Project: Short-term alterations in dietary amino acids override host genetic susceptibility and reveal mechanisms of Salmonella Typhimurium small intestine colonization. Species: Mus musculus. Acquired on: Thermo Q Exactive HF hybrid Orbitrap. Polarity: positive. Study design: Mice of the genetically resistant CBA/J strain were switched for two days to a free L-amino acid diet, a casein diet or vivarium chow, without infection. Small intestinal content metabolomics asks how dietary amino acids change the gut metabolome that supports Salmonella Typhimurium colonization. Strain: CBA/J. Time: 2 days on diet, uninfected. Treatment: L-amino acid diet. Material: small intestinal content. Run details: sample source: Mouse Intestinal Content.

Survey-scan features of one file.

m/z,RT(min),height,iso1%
74.096,0.69,3.4e6,-
74.096,0.71,3.3e6,-
74.096,0.72,3.4e6,-
102.128,0.72,5.7e5,-
92.037,0.74,6.5e5,-
74.096,0.76,3.4e6,-
74.096,0.80,3.4e6,-
74.096,0.81,3.3e6,5
92.037,0.83,6.6e5,-
74.096,0.83,3.4e6,-
74.096,0.84,3.6e6,-
74.096,0.85,3.5e6,-
74.096,0.88,3.3e6,-
74.096,0.91,3.4e6,-
74.096,0.95,3.4e6,-
74.096,0.96,3.4e6,-
74.096,0.97,3.4e6,-
74.096,0.98,3.4e6,-
92.037,0.99,6.6e5,-
74.096,1.06,3.4e6,-
74.096,1.09,3.1e6,-
74.096,1.12,3.3e6,5
74.096,1.15,3.3e6,-
92.037,1.15,6.6e5,-
74.096,1.21,3.4e6,-
102.128,1.21,5.6e5,-
480.280,1.22,9.3e5,24
406.243,1.23,1.1e6,20
464.285,1.23,5.4e5,-
390.248,1.23,5.4e5,20
403.233,1.25,1.2e6,23
526.286,1.25,1.6e6,27
346.222,1.26,7.9e5,-
295.227,1.26,7.3e5,-
476.285,1.26,6.9e5,-
436.254,1.26,2.9e6,22
510.291,1.26,1.6e6,25
554.176,1.26,8.2e5,40
362.253,1.26,6.8e5,18
566.317,1.26,6.8e5,26
420.259,1.27,1.2e6,21
364.196,1.27,1.4e6,-
508.275,1.27,8.8e5,-
330.264,1.27,5.9e5,23
322.186,1.28,3.0e6,15
367.284,1.28,1.6e6,25
99.044,1.28,1.2e6,-
304.175,1.28,1.2e6,17
494.296,1.28,1.1e6,27
492.280,1.28,1.1e6,25
434.238,1.28,1.0e6,-
277.180,1.28,8.7e5,-
418.243,1.28,7.8e5,-
350.217,1.28,7.7e5,-
376.196,1.28,7.7e5,-
288.180,1.28,7.2e5,-
584.328,1.28,7.0e5,30
568.333,1.28,7.0e5,27
478.265,1.28,6.6e5,-
550.322,1.28,5.9e5,-
360.201,1.28,5.8e5,-
438.233,1.28,5.7e5,-
121.101,1.28,5.6e5,-
600.323,1.28,5.5e5,-
432.259,1.28,5.4e5,-
582.312,1.28,5.3e5,-
295.190,1.28,7.7e5,20
332.279,1.28,6.1e5,-
420.223,1.28,5.7e5,-
297.242,1.28,5.6e5,-
333.300,1.29,1.7e6,22
396.223,1.29,1.5e6,20
306.191,1.29,1.4e6,17
522.291,1.29,9.2e5,27
319.194,1.29,5.4e5,-
620.364,1.29,5.3e5,33
538.286,1.29,5.2e5,-
466.265,1.29,2.0e6,26
432.238,1.29,7.8e5,-
158.154,1.29,5.8e5,-
255.159,1.29,5.6e5,-
392.228,1.30,3.2e6,19
482.260,1.30,2.3e6,22
111.080,1.30,1.5e6,-
198.185,1.30,1.4e6,14
113.060,1.30,1.1e6,-
464.249,1.30,1.1e6,22
307.303,1.30,1.0e6,-
410.238,1.30,9.3e5,-
470.260,1.30,8.7e5,-
556.296,1.30,7.7e5,27
506.296,1.30,7.2e5,-
450.233,1.30,7.1e5,-
101.060,1.30,7.1e5,-
141.091,1.30,6.5e5,-
318.191,1.30,3.2e6,-
404.207,1.30,3.0e6,27
380.228,1.30,2.5e6,19
97.065,1.30,2.2e6,-
123.080,1.30,2.1e6,10
387.180,1.30,2.0e6,26
454.265,1.30,1.5e6,23
448.254,1.30,1.2e6,-
390.212,1.30,8.0e5,-
394.353,1.30,7.9e5,-
137.096,1.30,7.0e5,-
404.228,1.30,5.7e5,-
524.307,1.30,5.5e5,-
374.217,1.30,5.4e5,-
336.311,1.30,5.3e5,-
540.301,1.30,9.6e5,26
528.301,1.30,7.1e5,33
153.091,1.30,6.3e5,-
599.287,1.30,6.2e5,37
95.086,1.31,1.1e6,-
315.134,1.31,7.2e5,-
438.270,1.31,6.9e5,21
332.207,1.31,5.2e5,-
171.102,1.31,5.1e5,-
450.270,1.31,1.2e6,24
348.202,1.31,1.2e6,-
422.238,1.31,7.9e5,-
394.243,1.32,5.7e5,-
364.233,1.32,9.2e5,21
279.093,1.32,6.7e5,-
628.195,1.32,5.6e5,54
376.233,1.33,1.0e6,-
607.349,1.33,1.0e6,-
211.133,1.33,7.3e5,-
262.165,1.33,6.9e5,-
293.196,1.33,6.4e5,-
109.101,1.33,5.6e5,-
350.181,1.33,5.3e5,-
255.065,1.33,1.2e6,-
214.180,1.33,1.2e6,-
274.165,1.33,1.2e6,-
320.207,1.33,7.6e5,-
351.017,1.34,7.4e5,-
609.365,1.34,1.1e6,38
349.274,1.34,7.5e5,-
260.149,1.34,9.5e5,15
320.170,1.34,6.0e5,-
200.165,1.35,6.2e5,-
227.201,1.35,6.7e5,-
169.086,1.36,1.7e6,-
563.265,1.36,8.7e5,-
352.196,1.36,8.4e5,17
255.123,1.37,5.6e5,-
92.037,1.37,7.4e5,-
585.271,1.37,5.1e5,37
326.378,1.37,3.7e6,25
266.173,1.37,7.6e5,-
884.543,1.37,6.8e5,62
171.149,1.38,1.1e6,-
278.160,1.38,2.1e6,14
391.284,1.38,5.9e5,-
115.075,1.39,9.1e5,-
89.060,1.39,6.3e5,-
593.333,1.39,3.4e6,32
151.097,1.39,1.9e6,7
340.357,1.39,1.4e6,-
180.102,1.39,8.1e5,-
208.163,1.40,2.9e6,8
332.331,1.40,2.5e6,23
252.217,1.40,1.1e6,-
617.331,1.40,9.7e5,42
597.366,1.40,8.7e5,49
133.086,1.40,8.2e5,-
324.202,1.40,6.3e5,-
290.160,1.40,3.4e6,14
304.300,1.40,2.3e6,24
336.201,1.40,2.1e6,17
212.165,1.40,8.5e5,-
292.175,1.41,7.2e5,-
227.128,1.41,6.6e5,-
309.227,1.41,2.2e6,15
172.133,1.41,5.8e5,-
199.169,1.41,5.1e5,-
326.254,1.42,8.5e5,-
230.175,1.42,7.0e5,-
346.310,1.42,6.8e5,30
74.096,1.43,3.3e6,-
183.102,1.43,9.4e5,12
342.373,1.44,1.8e6,-
441.202,1.44,9.4e5,-
361.314,1.44,8.2e5,23
198.149,1.44,7.5e5,14
390.336,1.44,7.4e5,29
655.276,1.45,6.8e5,39
318.279,1.46,3.6e6,22
301.212,1.46,2.4e6,18
348.326,1.46,1.1e6,24
278.136,1.47,6.7e5,-
300.192,1.47,5.6e5,-
295.212,1.47,5.4e5,18
362.305,1.48,2.2e6,-
328.321,1.48,6.0e5,21
695.307,1.48,6.7e5,41
214.253,1.49,9.7e5,18
320.295,1.51,3.3e6,23
449.302,1.51,1.2e6,-
467.313,1.51,1.1e6,26
394.226,1.51,5.0e5,21
237.170,1.51,1.7e6,12
430.389,1.51,1.6e6,24
402.358,1.51,1.2e6,25
181.026,1.51,6.8e5,-
287.196,1.51,6.5e5,-
484.340,1.51,6.3e5,26
544.294,1.51,5.3e5,-
264.054,1.52,7.9e5,-
242.139,1.52,5.8e5,-
193.144,1.52,6.5e5,-
334.274,1.52,3.7e6,23
130.159,1.52,2.0e6,-
439.282,1.53,1.3e6,-
426.321,1.53,1.5e6,-
421.271,1.53,1.5e6,33
548.371,1.54,1.9e6,26
306.243,1.54,1.5e6,-
498.378,1.54,1.4e6,-
542.324,1.54,1.1e6,35
486.290,1.54,9.6e5,-
449.266,1.54,7.9e5,-
165.091,1.54,6.8e5,-
591.389,1.54,6.5e5,-
570.327,1.54,5.4e5,-
212.165,1.54,5.4e5,-
491.277,1.54,5.2e5,-
555.346,1.54,5.1e5,-
86.824,1.54,1.6e6,-
484.363,1.54,1.5e6,34
562.341,1.54,1.5e6,33
509.287,1.54,1.4e6,30
517.321,1.54,1.3e6,-
612.410,1.54,1.3e6,41
436.378,1.54,1.3e6,25
640.442,1.54,1.0e6,-
378.300,1.54,8.0e5,-
374.363,1.54,7.8e5,-
557.361,1.54,6.4e5,-
223.154,1.54,6.2e5,-
480.332,1.54,6.2e5,-
285.206,1.54,6.1e5,-
628.405,1.54,5.8e5,-
426.194,1.54,5.5e5,-
415.357,1.54,5.3e5,-
100.076,1.55,3.8e6,9
568.340,1.55,3.8e6,39
510.355,1.55,3.6e6,25
518.324,1.55,3.0e6,-
86.823,1.55,3.0e6,-
548.325,1.55,3.0e6,29
534.346,1.55,2.6e6,28
480.308,1.55,2.1e6,24
144.982,1.55,1.7e6,-
467.276,1.55,1.6e6,30
508.340,1.55,1.4e6,24
478.293,1.55,1.3e6,27
640.405,1.55,1.3e6,42
124.083,1.55,1.3e6,-
642.421,1.55,1.3e6,43
342.300,1.55,1.1e6,-
546.309,1.55,1.1e6,44
346.292,1.55,1.1e6,-
529.294,1.55,1.0e6,-
482.347,1.55,1.0e6,43
428.210,1.55,1.0e6,-
564.320,1.55,9.4e5,34
146.980,1.55,8.7e5,-
429.372,1.55,8.0e5,-
530.314,1.55,7.6e5,-
538.320,1.55,6.9e5,-
114.091,1.55,6.8e5,-
375.329,1.55,6.5e5,-
124.084,1.55,6.5e5,-
320.258,1.55,6.3e5,-
406.331,1.55,5.9e5,-
385.346,1.55,5.3e5,-
500.294,1.55,5.2e5,-
485.287,1.55,3.8e6,-
480.278,1.55,2.7e6,31
439.318,1.55,2.2e6,27
546.355,1.55,2.0e6,33
184.073,1.55,1.9e6,-
386.326,1.55,1.2e6,-
626.426,1.55,1.2e6,48
364.321,1.55,1.1e6,-
348.944,1.55,1.1e6,-
345.664,1.55,1.0e6,36
411.287,1.55,9.8e5,-
171.138,1.55,8.9e5,-
111.092,1.55,8.6e5,-
400.342,1.55,8.5e5,-
468.368,1.55,8.1e5,-
336.290,1.55,8.0e5,-
571.341,1.55,6.9e5,-
343.295,1.55,6.7e5,-
499.382,1.55,6.7e5,-
478.262,1.55,6.6e5,-
170.118,1.55,6.2e5,-
456.332,1.55,6.1e5,-
656.436,1.55,6.0e5,-
401.341,1.55,5.9e5,-
87.074,1.55,5.7e5,-
591.317,1.55,5.7e5,-
470.384,1.55,5.3e5,-
554.314,1.55,5.2e5,-
246.152,1.55,1.6e6,-
598.432,1.55,1.4e6,41
468.308,1.55,1.4e6,-
292.263,1.55,7.1e5,-
209.138,1.55,5.3e5,-
313.273,1.56,9.3e5,26
300.290,1.56,7.0e5,-
88.076,1.56,6.6e5,-
536.325,1.56,1.5e6,-
593.333,1.56,1.2e6,-
495.327,1.56,1.2e6,-
189.149,1.56,5.4e5,-
534.309,1.57,2.5e6,38
516.300,1.57,1.7e6,26
478.328,1.57,6.2e5,-
454.353,1.57,5.4e5,-
418.331,1.57,5.8e5,-
997.585,1.58,1.6e6,61
126.022,1.58,5.4e5,-
499.320,1.58,5.4e5,-
573.357,1.59,8.6e5,-
484.289,1.59,7.1e5,-
519.337,1.59,2.8e6,-
556.330,1.59,1.1e6,-
466.279,1.59,9.3e5,-
575.372,1.59,6.4e5,30
996.572,1.60,6.1e5,-
580.351,1.61,2.1e6,31
556.257,1.62,6.2e5,-
995.569,1.62,1.1e6,-
533.305,1.62,1.1e6,-
533.316,1.63,1.3e6,-
1013.579,1.63,7.8e5,55
331.205,1.64,1.8e6,20
245.150,1.64,2.0e6,-
522.286,1.64,7.9e5,-
126.128,1.65,7.7e5,11
272.160,1.66,1.8e6,-
100.076,1.66,3.4e6,-
273.181,1.67,2.9e6,-
503.315,1.67,8.8e5,-
474.224,1.67,5.3e5,22
250.105,1.68,7.6e5,-
100.076,1.69,3.2e6,-
74.096,1.69,2.9e6,-
467.350,1.70,5.9e5,30
536.265,1.70,5.3e5,-
92.037,1.71,7.3e5,-
130.159,1.73,7.5e5,-
439.318,1.74,7.9e5,29
130.159,1.75,9.5e5,-
74.096,1.76,3.3e6,-
577.373,1.77,3.3e6,35
594.400,1.77,2.1e6,38
116.071,1.77,5.5e5,5
599.355,1.77,5.1e5,-
130.159,1.77,1.9e6,-
233.095,1.78,1.0e6,-
598.431,1.80,1.9e6,39
640.405,1.80,8.0e5,42
74.096,1.80,3.6e6,-
86.823,1.80,1.5e6,-
626.426,1.80,9.4e5,42
348.943,1.80,5.0e5,-
86.824,1.80,7.3e5,-
346.292,1.80,5.8e5,-
345.664,1.80,5.7e5,-
97.040,1.81,1.2e6,-
534.346,1.82,7.3e5,31
613.414,1.82,6.3e5,24
484.363,1.82,5.2e5,-
97.040,1.83,1.7e6,5
401.341,1.83,6.4e5,42
612.410,1.83,1.7e6,-
195.123,1.83,9.5e5,-
92.037,1.83,7.6e5,-
656.437,1.83,5.1e5,43
482.348,1.85,2.8e6,30
514.185,1.85,6.3e5,-
246.102,1.85,3.8e6,-
492.202,1.85,2.7e6,-
230.101,1.85,8.7e5,-
228.091,1.85,5.5e5,-
269.090,1.86,2.5e6,12
291.145,1.86,1.9e6,10
642.421,1.86,1.2e6,-
711.421,1.86,1.0e6,49
155.154,1.86,6.2e5,12
548.325,1.87,8.2e5,-
292.166,1.87,1.5e6,-
641.387,1.89,1.3e6,35
444.223,1.89,5.6e5,28
